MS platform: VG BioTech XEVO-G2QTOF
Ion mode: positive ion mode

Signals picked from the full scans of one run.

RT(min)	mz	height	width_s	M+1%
7.75	493.177	8.9e2	3	-
7.75	167.083	5.0e1	3	-
7.77	475.161	1.1e2	4	-
7.77	387.151	6.4e1	2	-
7.78	494.199	8.2e1	1	-
10.50	111.021	3.3e1	2	-
10.93	81.072	4.7e1	7	-
10.93	97.100	3.8e1	5	-
10.95	267.262	1.1e2	4	-
11.25	106.906	6.0e1	4	-
11.36	147.932	1.8e2	2	-
11.41	108.901	3.7e1	3	-
11.42	106.901	4.0e1	4	-
11.44	108.905	9.1e1	8	-
11.47	147.932	1.7e2	6	-
11.71	147.932	1.7e2	7	-
11.90	338.341	5.2e2	3	-
11.92	339.354	7.9e1	4	-
12.04	147.931	1.8e2	6	-
12.11	149.926	1.6e2	9	-
12.23	108.902	4.0e1	8	-
12.26	147.932	2.0e2	9	-
12.29	149.932	2.5e2	8	-
12.31	108.906	6.9e1	2	-
12.36	149.929	2.2e2	9	-
12.37	147.930	1.5e2	5	-
12.50	108.904	1.1e2	3	-
12.51	106.903	6.7e1	6	-
12.55	147.931	2.0e2	6	-
12.67	108.904	8.1e1	6	-
12.67	149.924	4.1e1	6	-
12.71	106.903	7.5e1	4	-
12.76	149.931	2.3e2	2	-
13.20	97.969	7.6e1	5	-
13.38	97.969	6.1e1	9	-
13.90	97.967	6.2e1	4	-
14.00	97.965	4.5e1	2	-
14.19	97.971	4.2e1	5	-
